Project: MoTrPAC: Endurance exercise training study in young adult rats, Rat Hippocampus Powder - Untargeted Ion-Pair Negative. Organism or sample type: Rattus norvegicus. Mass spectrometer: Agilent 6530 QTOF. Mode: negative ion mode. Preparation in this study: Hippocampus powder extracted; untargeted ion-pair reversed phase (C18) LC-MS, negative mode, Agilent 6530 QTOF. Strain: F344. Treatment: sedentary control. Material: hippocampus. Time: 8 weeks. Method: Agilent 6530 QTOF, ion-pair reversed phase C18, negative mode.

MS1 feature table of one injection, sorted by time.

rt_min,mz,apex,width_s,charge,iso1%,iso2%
6.25,921.023,2.1e3,12,-,-,-
6.25,779.080,1.7e3,6,-,-,-
6.25,899.040,1.5e3,11,-,-,-
6.25,878.929,1.3e3,11,-,-,-
6.25,153.869,1.2e3,7,-,-,-
6.26,934.806,1.2e3,7,-,-,-
6.26,814.852,1.1e3,10,-,-,-
6.26,710.861,1.0e3,12,-,-,-
6.26,774.933,1.0e3,8,-,-,-
6.26,456.011,1.0e3,13,-,-,-
6.26,155.866,1.0e3,4,-,-,-
6.28,541.034,2.2e3,15,-,-,-
6.28,520.055,2.1e3,12,-,-,-
6.28,356.999,1.4e3,13,-,-,-
6.28,1083.074,1.1e3,10,-,-,-
6.28,976.907,1.1e3,12,-,-,-
6.30,259.022,3.2e3,15,-,-,-
6.30,1040.979,9.3e2,10,-,-,-
6.30,654.979,9.3e2,15,-,-,-
6.31,1181.050,9.2e2,11,-,-,-
6.33,358.948,1.2e3,9,-,-,-
6.33,640.014,1.0e3,12,-,-,-
6.35,197.808,2.2e3,5,-,-,-
6.35,872.912,1.4e3,13,-,-,-
6.35,1034.968,1.0e3,11,-,-,-
6.36,195.812,1.8e3,4,-,-,-
6.36,199.804,1.4e3,6,-,-,-
6.36,660.992,1.3e3,14,-,-,-
6.40,780.951,9.4e2,7,-,-,-
6.43,243.968,9.8e2,8,-,-,-
6.48,489.042,2.7e3,5,-,-,-
6.48,459.032,1.1e3,3,-,-,-
6.53,549.063,1.3e3,11,-,-,-
6.53,531.062,1.1e3,8,-,-,-
6.56,406.318,1.8e3,9,-,-,-
6.58,328.937,1.8e3,11,-,-,-
6.58,419.048,1.4e3,7,-,-,-
6.61,89.025,3.4e3,11,-,-,-
6.63,1037.927,1.4e3,6,-,-,-
6.63,59.015,9.7e2,7,-,-,-
6.65,116.929,9.8e2,4,-,-,-
6.65,203.082,9.6e2,5,-,-,-
6.66,453.018,1.2e3,9,-,-,-
6.66,550.993,9.1e2,7,-,-,-
6.68,713.047,1.3e3,8,-,-,-
6.68,491.057,1.3e3,6,-,-,-
6.68,938.979,1.3e3,8,-,-,-
6.68,647.014,1.2e3,8,-,-,-
6.70,917.000,2.0e3,7,-,-,-
6.70,1013.022,2.0e3,7,-,-,-
6.70,595.020,1.4e3,8,-,-,-
6.70,813.008,1.3e3,5,-,-,-
6.70,942.931,1.2e3,7,-,-,-
6.70,640.999,1.0e3,9,-,-,-
6.71,991.041,4.0e3,6,1,27,-
6.71,797.044,3.7e3,6,-,-,-
6.71,819.025,3.1e3,7,-,-,-
6.71,78.960,2.6e3,9,-,-,-
6.71,994.984,1.7e3,5,-,-,-
6.71,1179.018,1.7e3,6,-,-,-
6.71,1188.980,1.7e3,6,-,-,-
6.71,744.982,1.4e3,8,-,-,-
6.71,1037.936,1.4e3,10,-,-,-
6.71,1007.009,1.3e3,7,-,-,-
6.71,401.029,1.2e3,8,-,-,-
6.71,386.985,1.1e3,7,-,-,-
6.71,723.006,1.1e3,7,-,-,-
6.71,985.027,1.0e3,8,-,-,-
6.71,907.042,1.0e3,7,-,-,-
6.71,685.051,9.7e2,6,-,-,-
6.71,570.282,9.4e2,7,-,-,-
6.73,1022.982,4.0e3,7,1,30,-
6.73,634.992,3.8e3,7,-,-,-
6.73,1112.987,3.8e3,7,1,27,-
6.73,897.008,3.8e3,6,1,26,-
6.73,724.996,3.5e3,7,1,29,-
6.73,472.063,3.4e3,7,-,-,-
6.73,656.974,3.4e3,9,-,-,-
6.73,462.978,3.3e3,9,-,-,-
6.73,746.978,3.0e3,7,1,27,-
6.73,259.023,2.7e3,9,-,-,-
6.73,1194.996,2.5e3,6,-,-,-
6.73,1075.038,2.2e3,6,-,-,-
6.73,752.994,2.1e3,8,-,-,-
6.73,822.970,2.1e3,7,-,-,-
6.73,1185.035,2.0e3,7,1,48,-
6.73,1069.018,1.9e3,6,-,-,-
6.73,742.969,1.5e3,6,-,-,-
6.73,1110.997,1.5e3,8,-,-,-
6.73,1051.948,1.5e3,16,1,55,-
6.73,666.058,1.2e3,6,-,-,-
6.73,574.966,1.2e3,7,-,-,-
6.73,1130.959,1.2e3,4,-,-,-
6.73,1108.976,1.2e3,5,-,-,-
6.73,764.953,1.0e3,4,-,-,-
6.73,1120.968,9.6e2,5,1,59,-
6.73,455.081,9.2e2,10,-,-,-
6.75,925.006,4.8e3,7,1,24,-
6.75,918.992,3.7e3,7,-,-,-
6.75,1016.968,3.3e3,7,1,32,-
6.75,552.984,2.7e3,8,-,-,-
6.75,1119.002,2.0e3,7,-,-,-
6.75,650.958,1.5e3,7,-,-,-
6.75,1000.999,1.5e3,9,-,-,-
6.75,866.937,1.5e3,8,-,-,-
6.75,570.954,1.4e3,7,-,-,-
6.75,440.992,1.4e3,4,-,-,-
6.75,936.963,1.3e3,5,-,-,-
6.75,983.010,1.1e3,14,-,-,-
6.75,838.067,1.0e3,6,-,-,-
6.75,1126.967,9.3e2,5,-,-,-
6.75,1056.923,9.1e2,6,-,-,-
6.76,850.969,3.0e3,10,-,-,-
6.76,1038.949,2.2e3,9,1,29,-
6.76,940.976,2.1e3,8,-,-,-
6.76,1044.965,1.6e3,8,-,-,-
6.76,484.958,1.5e3,9,-,-,-
6.76,948.947,1.4e3,8,-,-,-
6.76,1136.924,1.4e3,7,-,-,-
6.76,672.940,1.4e3,8,-,-,-
6.76,754.954,1.1e3,4,-,-,-
6.78,946.986,1.8e3,7,-,-,-
6.78,341.005,1.8e3,6,-,-,-
6.78,678.956,1.4e3,10,-,-,-
6.78,477.014,1.4e3,11,-,-,-
6.78,1060.933,1.3e3,6,-,-,-
6.78,964.920,1.2e3,6,-,-,-
6.78,482.100,1.0e3,7,-,-,-
6.78,768.961,9.9e2,8,-,-,-
6.80,389.097,2.7e3,3,-,-,-
6.80,1196.001,1.0e3,7,-,-,-
6.81,844.096,4.8e3,5,-,-,-
6.81,845.103,4.8e3,4,-,-,-
6.81,694.066,4.4e3,4,-,-,-
6.81,792.043,4.1e3,4,-,-,-
6.81,516.039,4.0e3,5,-,-,-
6.81,1023.132,3.3e3,5,-,-,-
6.81,688.052,3.3e3,4,-,-,-
6.81,760.102,3.1e3,4,-,-,-
6.81,770.062,2.8e3,4,-,-,-
6.81,1039.101,2.5e3,5,-,-,-
6.81,1189.129,2.0e3,3,-,-,-
6.81,588.087,1.2e3,13,-,-,-
6.81,1032.079,1.1e3,6,-,-,-
6.83,927.114,4.6e3,4,1,53,-
6.83,1173.162,4.3e3,4,-,-,-
6.83,1158.202,3.9e3,4,1,43,41
6.83,522.054,3.6e3,4,-,-,-
6.83,995.133,3.6e3,4,1,53,-
6.83,1017.119,3.5e3,4,-,-,-
6.83,1099.128,3.2e3,4,-,-,-
6.83,841.094,3.0e3,8,-,-,-
6.83,921.096,2.4e3,4,-,-,-
6.83,318.077,2.2e3,6,-,-,-
6.83,490.089,2.2e3,5,-,-,-
6.83,1154.191,1.8e3,8,-,-,-
6.83,1059.172,1.8e3,15,-,-,-
6.83,580.121,1.7e3,6,-,-,-
6.83,906.130,1.7e3,5,-,-,-
6.83,1096.121,1.5e3,13,-,-,-
6.83,750.089,1.0e3,12,-,-,-
6.85,998.144,3.7e3,13,-,-,-
6.85,1062.184,3.6e3,13,1,67,54
6.85,406.002,3.4e3,14,-,-,-
6.85,1000.141,3.0e3,14,-,-,-
6.85,986.187,2.9e3,5,1,37,-
6.85,1130.201,2.7e3,7,-,-,-
6.85,1170.157,2.4e3,7,1,58,61
6.85,1115.235,2.3e3,7,1,73,-
6.85,1066.224,1.7e3,6,-,-,-
6.85,1056.169,1.4e3,4,-,-,-
6.85,1189.758,1.4e3,8,-,-,-
6.85,1084.163,1.4e3,5,-,-,-
6.85,738.039,1.3e3,7,-,-,-
6.85,1092.756,1.2e3,6,2,167,-
6.85,1098.122,1.2e3,5,-,-,-
6.85,1148.176,1.2e3,5,-,-,-
6.85,1134.199,1.2e3,12,-,-,-
6.85,1150.172,1.1e3,7,-,-,-
6.85,1132.208,1.0e3,8,-,-,-
6.85,1163.227,9.6e2,8,-,-,-
6.86,1170.780,3.1e3,6,2,106,-
6.86,1172.277,2.7e3,6,-,-,-
6.86,1040.201,2.6e3,10,1,42,27
6.86,254.077,2.5e3,7,-,-,-
6.86,288.066,2.5e3,8,-,-,-
6.86,1084.775,2.4e3,7,2,90,-
6.86,1092.255,2.0e3,7,1,102,-
6.86,128.036,1.7e3,7,-,-,-
6.86,1181.767,1.7e3,4,2,103,-
6.86,666.075,1.6e3,10,-,-,-
6.86,667.079,1.5e3,8,-,-,-
6.86,160.007,1.5e3,12,-,-,-
6.86,739.041,1.5e3,10,-,-,-
6.86,741.040,1.4e3,9,-,-,-
6.86,1104.744,1.4e3,6,-,-,-
6.86,1103.244,1.3e3,5,-,-,-
6.86,740.038,1.3e3,6,-,-,-
6.86,667.130,1.2e3,13,-,-,-
6.88,1073.784,3.8e3,6,2,105,-
6.88,129.021,3.0e3,8,-,-,-
6.88,920.243,2.9e3,5,-,-,-
6.88,1122.769,2.7e3,6,2,101,-
6.88,1133.758,2.4e3,5,1,71,-
6.88,1152.749,1.4e3,5,-,-,-
6.90,404.051,4.6e3,14,-,-,-
6.90,473.102,4.5e3,8,-,-,-
6.90,166.018,2.5e3,10,-,-,-
6.90,999.147,2.0e3,12,-,-,-
6.90,1190.257,1.7e3,6,2,98,-
6.90,843.094,1.5e3,11,-,-,-
6.90,1018.224,1.5e3,7,-,-,-
6.90,228.099,1.3e3,5,-,-,-
6.90,325.990,1.0e3,10,-,-,-
6.90,1055.222,1.0e3,9,-,-,-
6.90,1151.760,9.9e2,8,-,-,-
6.91,1037.198,2.5e3,13,1,51,-
6.91,805.139,1.9e3,14,-,-,-
6.91,1140.774,1.8e3,7,2,84,-
6.91,957.094,1.6e3,10,-,-,-
6.91,520.092,1.4e3,10,-,-,-
6.91,1130.283,1.4e3,6,2,108,-
6.91,1055.237,1.1e3,6,-,-,-
6.91,1133.211,9.6e2,7,-,-,-
6.91,837.167,9.5e2,11,-,-,-
6.93,612.064,3.2e3,9,1,34,-
6.93,1070.183,2.7e3,9,1,36,-
6.93,935.110,1.7e3,7,-,-,-
6.93,1053.123,9.2e2,7,-,-,-
6.93,361.996,9.1e2,12,-,-,-
6.95,747.134,4.6e3,8,1,34,-
6.95,552.044,3.9e3,10,1,24,-
6.95,316.098,2.1e3,10,-,-,-
6.95,1188.193,1.9e3,11,1,63,-
6.95,1054.217,1.8e3,6,-,-,-
6.95,508.101,1.8e3,14,-,-,-
6.95,861.077,1.7e3,7,-,-,-
6.95,875.092,1.7e3,9,-,-,-
6.95,300.048,1.5e3,21,-,-,-
6.95,740.027,1.1e3,8,-,-,-
6.95,1110.142,9.6e2,5,-,-,-
6.96,941.129,4.3e3,10,1,29,19
6.96,426.035,4.1e3,15,-,-,-
6.96,456.019,2.8e3,11,-,-,-
6.96,936.199,2.3e3,7,-,-,-
6.96,360.088,1.8e3,9,-,-,-
6.96,1009.069,1.4e3,8,-,-,-
6.96,803.055,1.2e3,10,-,-,-
6.96,407.003,1.1e3,14,-,-,-
6.98,568.010,4.2e3,10,-,-,-
6.98,1031.990,3.6e3,11,1,31,-
6.98,446.097,2.9e3,12,-,-,-
6.98,1098.181,2.7e3,11,1,45,-
6.98,1092.169,2.4e3,10,1,56,-
6.98,210.911,2.3e3,15,-,-,-
6.98,110.986,2.2e3,19,-,-,-
6.98,448.111,2.2e3,8,-,-,-
6.98,753.181,2.0e3,9,-,-,-
6.98,629.115,1.9e3,11,-,-,-
6.98,498.058,1.8e3,12,-,-,-
6.98,634.047,1.7e3,11,-,-,-
6.98,963.111,1.6e3,9,-,-,-
6.98,628.032,1.5e3,11,-,-,-
6.98,611.144,1.3e3,38,-,-,-
6.98,805.048,1.2e3,7,1,77,-
6.98,827.120,1.1e3,13,-,-,-
6.98,490.929,1.1e3,13,-,-,-
6.98,585.980,1.1e3,4,-,-,-
6.98,791.995,1.0e3,4,-,-,-
6.98,1016.093,1.0e3,7,-,-,-
7.00,574.026,3.8e3,11,1,31,-
7.00,897.075,3.7e3,9,1,45,-
7.00,903.094,3.2e3,9,1,33,-
7.00,538.026,2.2e3,10,-,-,-
7.00,680.001,2.1e3,8,-,-,-
7.00,1114.144,1.8e3,8,-,-,-
7.00,746.039,1.7e3,10,-,-,-
7.00,498.054,1.6e3,15,-,-,-
7.00,1075.104,1.5e3,5,-,-,-
7.00,919.061,1.5e3,9,-,-,-
7.00,979.086,1.5e3,9,-,-,-
7.00,1037.072,1.3e3,8,-,-,-
7.00,995.053,1.2e3,10,-,-,-
7.00,771.061,1.1e3,8,-,-,-
7.00,1091.070,9.0e2,7,-,-,-
7.01,462.033,4.2e3,10,-,-,-
7.01,785.084,3.6e3,10,1,36,-
7.01,686.020,3.5e3,10,-,-,-
7.01,867.094,3.5e3,10,1,34,-
7.01,755.100,3.4e3,15,-,-,-
7.01,865.161,3.2e3,7,1,39,-
7.01,730.111,2.5e3,12,1,31,-
7.01,883.059,2.0e3,8,-,-,-
7.01,791.099,1.7e3,9,-,-,-
7.01,1031.050,1.6e3,9,-,-,-
7.01,813.975,1.6e3,9,-,-,-
7.01,819.996,1.6e3,9,-,-,-
7.01,270.933,1.6e3,7,-,-,-
7.01,1132.125,1.5e3,11,-,-,-
7.01,1017.042,1.4e3,7,-,-,-
7.01,701.982,1.4e3,10,-,-,-
7.01,1134.112,1.3e3,9,-,-,-
7.01,1084.163,1.2e3,8,-,-,-
7.01,691.061,1.2e3,17,-,-,-
7.01,478.004,1.1e3,9,-,-,-
7.01,889.075,1.1e3,9,-,-,-
7.01,1055.067,1.1e3,5,-,-,-
7.01,1193.145,1.1e3,7,-,-,-
7.01,1061.087,1.0e3,9,-,-,-
7.01,732.027,1.0e3,7,-,-,-
7.01,553.994,9.5e2,4,-,-,-
7.01,880.009,9.2e2,7,-,-,-
7.03,1015.090,2.5e3,8,-,-,-
7.03,1001.070,2.2e3,8,-,-,-
7.03,672.003,2.1e3,11,-,-,-
7.03,589.992,1.9e3,12,-,-,-
7.03,560.009,1.9e3,9,-,-,-
7.03,887.142,1.8e3,6,-,-,-
7.03,804.049,1.4e3,11,-,-,-
7.03,1196.152,1.3e3,9,-,-,-
7.03,807.064,1.3e3,8,-,-,-
7.03,835.960,1.3e3,9,-,-,-
7.03,1135.045,1.3e3,6,-,-,-
7.03,656.051,1.3e3,6,-,-,-
7.03,701.988,1.2e3,8,-,-,-
7.03,1021.121,1.1e3,6,-,-,-
7.03,1113.061,1.0e3,8,-,-,-
7.03,1127.086,1.0e3,8,-,-,-
7.03,933.935,9.7e2,6,-,-,-
7.03,341.003,9.6e2,11,-,-,-
7.03,1165.027,9.3e2,5,-,-,-
7.05,708.004,1.8e3,9,-,-,-
7.05,692.053,1.6e3,9,-,-,-
7.05,1129.030,1.5e3,8,-,-,-
7.05,953.978,1.3e3,6,-,-,-
7.05,1149.064,1.3e3,6,-,-,-
7.05,937.030,1.2e3,10,1,93,-
7.05,879.173,1.1e3,5,-,-,-
7.05,378.936,9.9e2,6,-,-,-
7.06,550.112,4.2e3,6,1,27,-
7.06,229.012,3.7e3,14,-,-,-
7.06,596.012,1.5e3,9,-,-,-
7.06,1037.932,1.3e3,13,-,-,-
7.06,984.008,1.1e3,7,-,-,-
7.06,530.080,9.4e2,11,-,-,-
7.06,580.058,9.0e2,9,-,-,-
7.08,805.979,1.4e3,12,-,-,-
7.08,572.093,1.3e3,5,-,-,-
7.08,496.962,1.1e3,5,-,-,-
7.11,362.986,1.3e3,8,-,-,-
7.11,577.123,9.2e2,5,-,-,-
7.13,347.103,3.2e3,6,-,-,-
7.13,1032.193,2.4e3,4,-,-,-
7.13,1040.039,2.2e3,33,1,46,-
7.13,1125.132,1.3e3,5,-,-,-
7.13,1162.003,1.2e3,4,-,-,-
7.13,1108.119,1.1e3,12,-,-,-
7.13,459.031,1.1e3,15,-,-,-
7.15,914.101,2.8e3,7,1,25,-
7.15,930.053,2.1e3,8,1,43,-
7.15,908.070,2.1e3,7,-,-,-
7.15,982.020,2.0e3,62,-,-,-
7.15,991.166,1.9e3,5,1,54,-
7.15,856.100,1.8e3,11,-,-,-
7.15,812.046,1.8e3,9,-,-,-
7.15,1033.988,1.6e3,11,-,-,-
7.15,916.034,1.4e3,15,-,-,-
7.15,672.257,1.4e3,6,-,-,-
7.15,178.017,9.7e2,5,-,-,-
7.15,674.032,9.6e2,6,-,-,-
7.15,1028.028,9.4e2,5,-,-,-
7.16,894.051,2.6e3,8,-,-,-
7.16,832.099,2.5e3,10,1,27,-
7.16,96.970,2.5e3,18,-,-,-
7.16,328.937,2.2e3,16,-,-,-
7.16,1086.135,1.9e3,11,-,-,-
7.16,990.071,9.4e2,8,-,-,-
7.18,963.156,4.4e3,8,1,41,17
7.18,906.135,4.0e3,8,1,34,-
7.18,468.129,3.5e3,6,-,-,-
7.18,652.046,2.3e3,7,-,-,-
7.18,864.124,2.3e3,8,1,31,-
7.18,663.604,1.4e3,8,-,-,-
7.18,408.014,1.2e3,9,-,-,-
7.18,300.049,1.2e3,9,-,-,-
7.18,1131.236,9.9e2,6,-,-,-
7.18,854.033,9.6e2,11,-,-,-
7.18,639.027,9.1e2,9,-,-,-
7.20,576.030,4.4e3,10,1,23,45
7.20,601.079,2.8e3,8,-,-,-
7.20,982.151,2.0e3,10,1,50,-
7.20,1015.640,1.7e3,10,-,-,-
7.20,809.153,1.3e3,10,-,-,-
7.20,655.996,9.6e2,11,-,-,-
7.20,951.603,9.3e2,5,-,-,-
7.21,698.078,3.6e3,10,1,36,59
7.21,1012.631,2.5e3,9,2,79,-
7.21,727.101,9.6e2,8,-,-,-
7.23,720.053,4.0e3,11,1,23,37
7.23,638.025,3.2e3,11,-,-,-
